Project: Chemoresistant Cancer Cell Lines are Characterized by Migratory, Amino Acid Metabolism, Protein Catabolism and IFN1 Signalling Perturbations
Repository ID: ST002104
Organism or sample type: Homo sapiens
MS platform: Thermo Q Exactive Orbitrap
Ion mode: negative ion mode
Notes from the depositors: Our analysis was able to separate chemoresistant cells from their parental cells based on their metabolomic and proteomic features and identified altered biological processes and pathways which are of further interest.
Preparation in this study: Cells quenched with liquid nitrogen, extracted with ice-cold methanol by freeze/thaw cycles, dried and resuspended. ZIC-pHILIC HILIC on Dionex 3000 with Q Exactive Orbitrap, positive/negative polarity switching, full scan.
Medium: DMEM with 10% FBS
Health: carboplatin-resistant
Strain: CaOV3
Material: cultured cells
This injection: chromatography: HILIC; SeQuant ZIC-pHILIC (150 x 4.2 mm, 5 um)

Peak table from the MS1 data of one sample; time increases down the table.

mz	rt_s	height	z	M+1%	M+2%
793.5404	228	7.0e5	-	-	-
132.8539	228	6.9e5	-	-	-
217.9763	228	6.9e5	-	-	-
255.1795	230	9.2e5	-	-	-
155.1074	230	7.9e5	-	-	-
396.0854	230	6.8e5	-	-	-
200.1414	231	1.4e6	-	-	-
691.3984	232	3.4e6	1	44	17
413.0232	232	1.3e6	-	-	-
430.9888	232	1.2e6	-	-	-
226.1636	232	7.6e5	-	-	-
432.9869	232	7.5e5	-	-	-
460.3266	233	3.3e6	-	-	-
663.3668	233	2.1e6	-	-	-
387.6930	233	1.2e6	-	-	-
394.6954	233	9.9e5	-	-	-
417.0724	233	9.3e5	-	-	-
134.8736	233	8.1e5	-	-	-
132.8493	233	8.1e5	-	-	-
474.6275	234	1.7e6	-	-	-
458.3111	234	1.2e6	-	-	-
185.8680	234	9.7e5	-	-	-
134.8859	234	7.6e5	-	-	-
123.9063	234	6.0e5	-	-	-
565.5588	235	7.9e5	-	-	-
192.0412	235	7.7e5	-	-	-
132.8571	236	1.1e6	-	-	-
461.3302	236	1.1e6	-	-	-
134.8438	236	9.5e5	-	-	-
117.0344	236	8.2e5	-	-	-
415.0213	236	6.9e5	-	-	-
556.3237	237	2.0e6	-	-	-
134.8758	237	1.3e6	-	-	-
476.6256	237	9.3e5	-	-	-
294.1785	237	5.7e5	-	-	-
383.6972	237	3.4e6	-	-	-
298.7600	237	1.3e6	-	-	-
699.2137	237	7.2e5	-	-	-
488.5976	238	1.1e6	-	-	-
488.3080	239	2.8e6	-	-	-
432.2954	240	1.8e6	-	-	-
371.2180	240	8.3e5	-	-	-
308.1143	241	1.2e6	-	-	-
821.5713	241	9.3e5	-	-	-
448.3056	244	2.9e6	-	-	-
343.0884	245	3.5e6	-	-	-
201.1023	245	2.5e6	-	-	-
566.4463	245	2.3e6	-	-	-
567.8425	246	4.5e6	-	-	-
351.0308	246	1.9e6	-	-	-
263.0707	247	4.3e6	-	-	-
169.8340	247	2.9e6	-	-	-
569.8415	250	4.2e6	-	-	-
301.0451	251	4.4e6	-	-	-
223.1307	251	2.9e6	-	-	-
388.9836	251	2.4e6	-	-	-
538.4144	252	3.0e6	-	-	-
560.4605	253	4.1e6	-	-	-
430.3047	253	3.4e6	-	-	-
202.1370	254	4.6e6	-	-	-
489.3022	254	2.8e6	-	-	-
410.2945	255	2.4e6	-	-	-
89.0242	255	4.7e6	-	-	-
187.0066	255	4.0e6	-	-	-
199.1340	256	4.5e6	-	-	-
201.0912	256	2.9e6	-	-	-
428.3060	257	3.4e6	-	-	-
289.1015	257	3.3e6	-	-	-
568.4460	257	2.8e6	-	-	-
407.6556	257	2.8e6	-	-	-
566.4457	257	2.3e6	-	-	-
460.3265	257	2.1e6	-	-	-
190.0501	259	2.6e6	-	-	-
201.0739	260	4.1e6	-	-	-
401.2896	260	2.0e6	-	-	-
335.0864	260	1.8e6	-	-	-
482.9064	260	1.5e6	-	-	-
129.0918	261	3.3e6	-	-	-
318.7233	262	2.9e6	-	-	-
285.2701	262	2.1e6	-	-	-
494.5912	263	2.9e6	-	-	-
487.3399	263	1.3e6	-	-	-
658.7751	263	1.1e6	-	-	-
201.1961	264	2.1e6	-	-	-
192.6453	264	1.9e6	-	-	-
96.9353	264	1.8e6	-	-	-
330.2727	264	1.2e6	-	-	-
656.7752	264	1.2e6	-	-	-
92.0672	264	8.2e5	-	-	-
201.1908	265	3.4e6	-	-	-
171.8311	265	1.7e6	-	-	-
373.2575	265	1.6e6	-	-	-
202.6024	265	1.0e6	-	-	-
492.5935	266	3.5e6	-	-	-
514.3276	266	1.8e6	-	-	-
472.6296	266	1.6e6	-	-	-
188.0922	266	1.2e6	-	-	-
496.5903	266	9.1e5	-	-	-
156.0664	267	4.6e6	-	-	-
381.6986	267	1.8e6	-	-	-
820.5674	267	1.1e6	-	-	-
220.1783	267	9.1e5	-	-	-
207.8295	268	4.1e6	-	-	-
116.8995	268	4.1e6	-	-	-
383.6970	268	3.9e6	-	-	-
508.1203	268	3.5e6	-	-	-
385.6946	268	3.5e6	-	-	-
451.3279	268	2.5e6	-	-	-
231.1231	268	2.2e6	-	-	-
255.1130	268	2.1e6	-	-	-
387.6930	268	1.7e6	-	-	-
238.7561	268	1.6e6	-	-	-
253.5565	268	1.6e6	-	-	-
474.6268	268	1.6e6	-	-	-
141.0920	268	9.7e5	-	-	-
187.1339	268	8.4e5	-	-	-
513.3274	269	2.8e6	-	-	-
107.9339	269	1.3e6	-	-	-
118.8971	269	1.1e6	-	-	-
579.5275	269	9.5e5	-	-	-
386.2981	269	8.6e5	-	-	-
464.3007	270	2.6e6	-	-	-
279.0803	270	2.3e6	-	-	-
171.1022	270	1.3e6	-	-	-
178.0869	270	1.1e6	-	-	-
238.1081	270	1.1e6	-	-	-
372.1553	271	4.5e6	1	20	-
298.1892	271	4.1e6	-	-	-
205.8667	271	3.9e6	-	-	-
302.1425	271	3.6e6	-	-	-
203.8684	271	3.4e6	-	-	-
597.3858	271	3.2e6	-	-	-
427.2864	271	3.0e6	-	-	-
142.0507	271	2.9e6	-	-	-
231.5889	271	2.9e6	-	-	-
464.1845	271	2.5e6	-	-	-
157.0866	271	1.9e6	-	-	-
302.9775	271	1.7e6	-	-	-
101.0604	271	1.7e6	-	-	-
248.5811	271	1.7e6	-	-	-
149.0605	271	1.5e6	-	-	-
171.0658	271	1.3e6	-	-	-
174.0227	271	1.3e6	-	-	-
294.7992	271	1.3e6	-	-	-
292.8012	271	9.6e5	-	-	-
173.1180	271	9.1e5	-	-	-
145.0865	271	9.0e5	-	-	-
364.9920	271	7.3e5	3	84	-
347.2795	271	5.7e5	-	-	-
518.0258	272	4.6e6	1	46	38
116.9342	272	3.2e6	-	-	-
258.5114	272	2.6e6	-	-	-
254.6975	272	1.8e6	-	-	-
298.1549	272	1.6e6	-	-	-
158.0820	272	1.5e6	-	-	-
1095.9843	272	1.4e6	-	-	-
342.1449	272	9.9e5	-	-	-
302.1142	272	9.0e5	-	-	-
909.2279	273	2.2e6	1	41	-
261.1368	273	1.8e6	-	-	-
220.0642	273	1.5e6	-	-	-
1097.9870	273	9.2e5	-	-	-
476.0921	273	7.9e5	-	-	-
157.0503	273	5.6e5	-	-	-
490.0870	274	2.2e6	1	36	43
263.1339	274	7.1e5	-	-	-
576.9453	275	8.3e5	-	-	-
328.1510	275	7.3e5	-	-	-
578.9458	275	1.0e6	-	-	-
201.1188	275	6.3e5	-	-	-
549.4885	275	5.8e5	2	65	-
89.0241	276	4.0e6	-	-	-
122.8980	276	8.3e5	-	-	-
579.9506	277	1.7e6	-	-	-
267.4773	278	6.5e5	-	-	-
479.1956	280	2.2e6	1	35	-
581.9491	280	5.7e5	-	-	-
188.0923	281	1.5e6	-	-	-
394.6951	281	1.1e6	-	-	-
266.4783	281	6.1e5	-	-	-
392.6972	282	1.5e6	-	-	-
613.3878	284	8.0e5	-	-	-
190.0540	285	3.5e6	1	8	-
351.1011	286	1.2e6	1	24	-
185.1054	287	2.6e6	2	18	-
169.0979	287	5.8e5	-	-	-
134.8754	287	5.6e5	-	-	-
132.8841	293	5.7e5	-	-	-
201.1341	294	6.1e5	-	-	-
144.9751	296	5.9e5	-	-	-
134.8758	298	7.0e5	-	-	-
187.8660	300	9.6e5	-	-	-
174.9856	302	1.9e6	-	-	-
172.9909	305	4.4e6	1	11	-
89.0242	305	4.3e6	1	4	-
185.8680	305	1.0e6	-	-	-
218.7926	306	6.5e5	-	-	-
323.6934	306	5.5e5	-	-	-
166.0539	307	4.2e6	-	-	-
214.7975	309	4.1e6	-	-	-
